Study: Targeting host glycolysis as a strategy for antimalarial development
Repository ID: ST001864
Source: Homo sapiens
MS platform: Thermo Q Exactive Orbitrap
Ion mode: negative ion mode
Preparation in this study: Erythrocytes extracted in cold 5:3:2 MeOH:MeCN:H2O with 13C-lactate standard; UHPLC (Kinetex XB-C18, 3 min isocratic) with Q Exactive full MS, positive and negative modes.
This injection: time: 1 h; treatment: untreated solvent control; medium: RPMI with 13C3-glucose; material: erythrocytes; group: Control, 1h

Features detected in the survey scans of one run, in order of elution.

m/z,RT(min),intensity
131.008,0.06,7.2e3
134.895,0.10,9.0e3
142.086,0.10,8.0e3
133.013,0.10,6.8e3
87.034,0.10,6.6e3
167.056,0.14,7.4e3
171.047,0.14,6.4e3
142.061,0.14,5.5e3
73.039,0.16,7.3e3
63.991,0.16,7.1e3
167.081,0.17,6.6e3
130.058,0.17,6.4e3
75.034,0.19,7.0e3
61.988,0.21,7.5e3
338.060,0.21,7.0e3
159.014,0.21,6.3e3
155.070,0.22,8.5e3
205.072,0.22,8.4e3
151.014,0.22,8.1e3
163.039,0.26,6.5e3
197.092,0.27,7.8e3
149.023,0.27,6.9e3
133.013,0.27,6.9e3
202.025,0.29,7.6e3
275.966,0.29,7.2e3
173.056,0.29,7.1e3
204.085,0.29,6.6e3
175.995,0.29,6.6e3
165.029,0.29,6.4e3
90.922,0.29,6.2e3
173.117,0.30,8.6e3
219.006,0.30,8.0e3
167.081,0.30,7.6e3
223.028,0.30,7.5e3
218.958,0.31,9.3e3
222.120,0.31,9.3e3
177.058,0.31,8.6e3
153.040,0.31,7.4e3
434.265,0.31,7.1e3
134.895,0.32,8.3e3
123.044,0.32,7.0e3
171.065,0.32,6.9e3
235.961,0.34,7.9e3
107.925,0.34,7.0e3
130.094,0.35,8.2e3
264.160,0.35,7.9e3
213.149,0.36,8.0e3
143.081,0.36,7.7e3
205.072,0.36,7.2e3
108.055,0.36,7.2e3
210.060,0.36,6.7e3
253.119,0.36,5.9e3
157.010,0.38,9.2e3
267.065,0.39,7.4e3
88.010,0.40,7.2e3
183.138,0.40,6.2e3
338.060,0.42,7.2e3
240.076,0.43,9.0e3
180.049,0.44,8.9e3
171.065,0.46,8.7e3
86.000,0.46,7.6e3
142.086,0.46,6.9e3
69.009,0.46,5.9e3
123.030,0.46,5.8e3
188.971,0.47,7.8e3
168.029,0.47,7.4e3
142.013,0.49,8.4e3
185.056,0.49,8.3e3
222.120,0.49,7.9e3
89.924,0.49,7.7e3
143.008,0.49,7.2e3
149.023,0.49,7.2e3
163.039,0.49,6.3e3
80.000,0.51,8.9e3
73.039,0.51,8.9e3
190.985,0.51,6.8e3
125.023,0.52,8.0e3
129.065,0.55,9.3e3
148.039,0.55,8.4e3
434.266,0.55,8.2e3
213.149,0.55,7.2e3
115.030,0.56,8.9e3
205.072,0.56,7.8e3
143.020,0.57,8.6e3
137.071,0.57,6.7e3
210.921,0.58,9.4e3
202.025,0.58,9.2e3
121.050,0.58,8.9e3
171.047,0.58,8.5e3
151.061,0.58,8.5e3
118.931,0.58,8.4e3
318.974,0.58,7.9e3
219.175,0.58,7.8e3
138.038,0.58,7.7e3
260.104,0.58,7.5e3
159.014,0.58,7.2e3
211.133,0.58,7.1e3
124.002,0.58,7.0e3
143.081,0.60,8.3e3
164.070,0.60,7.2e3
123.038,0.60,6.3e3
168.077,0.61,8.8e3
116.042,0.61,8.4e3
173.117,0.61,7.8e3
328.058,0.61,7.6e3
123.044,0.61,6.5e3
192.077,0.61,6.3e3
74.031,0.62,6.6e3
209.057,0.64,7.6e3
195.051,0.65,6.7e3
168.065,0.66,8.6e3
94.039,0.66,7.5e3
173.056,0.66,7.5e3
178.050,0.68,7.5e3
270.942,0.68,7.2e3
159.065,0.68,6.9e3
175.995,0.68,6.4e3
210.060,0.69,8.7e3
305.023,0.69,8.2e3
101.006,0.69,7.6e3
241.074,0.69,6.7e3
115.001,0.69,6.2e3
106.917,0.70,7.8e3
113.053,0.73,7.2e3
131.008,0.74,8.6e3
172.097,0.74,8.0e3
195.076,0.74,8.0e3
177.058,0.75,9.2e3
167.056,0.75,8.1e3
130.094,0.75,6.9e3
171.047,0.77,8.5e3
183.004,0.77,7.7e3
167.081,0.77,7.1e3
162.102,0.78,8.1e3
99.055,0.78,6.8e3
74.031,0.78,6.1e3
275.966,0.79,9.2e3
123.044,0.79,6.8e3
74.989,0.81,8.3e3
115.001,0.81,7.4e3
61.988,0.81,7.0e3
213.149,0.81,6.7e3
223.028,0.83,7.0e3
149.023,0.85,7.5e3
264.160,0.86,8.2e3
157.097,0.86,7.3e3
108.055,0.86,7.2e3
91.930,0.87,8.7e3
240.076,0.87,8.7e3
338.060,0.87,7.7e3
141.010,0.87,7.3e3
172.957,0.87,7.2e3
426.022,0.87,7.1e3
170.027,0.87,6.6e3
123.030,0.87,6.4e3
124.002,0.87,5.8e3
188.971,0.89,9.1e3
125.927,0.89,9.0e3
175.995,0.89,8.7e3
193.061,0.89,7.9e3
171.065,0.90,6.9e3
187.133,0.90,6.8e3
63.991,0.90,6.7e3
118.931,0.91,6.8e3
75.018,0.91,6.3e3
270.942,0.92,8.5e3
200.173,0.92,8.1e3
328.058,0.92,7.1e3
225.087,0.94,7.7e3
125.023,0.96,6.7e3
218.958,0.96,6.5e3
113.053,0.98,5.9e3
143.081,0.99,8.1e3
172.097,0.99,7.5e3
163.039,0.99,7.4e3
116.931,0.99,7.1e3
121.050,0.99,6.7e3
318.974,1.00,7.8e3
180.049,1.00,6.7e3
173.046,1.00,6.0e3
260.104,1.02,7.5e3
159.014,1.02,6.7e3
209.057,1.03,9.2e3
192.077,1.04,8.1e3
167.081,1.05,6.4e3
189.979,1.53,9.2e3
215.004,1.60,8.4e3
267.065,1.61,8.4e3
98.042,1.65,8.3e3
125.023,1.69,9.4e3
115.997,1.72,7.6e3
129.065,1.72,7.4e3
79.984,1.73,6.5e3
116.931,1.74,8.2e3
116.042,1.74,8.2e3
185.081,1.74,7.5e3
142.086,1.74,7.3e3
237.974,1.76,9.4e3
250.144,1.76,8.1e3
152.070,1.76,8.1e3
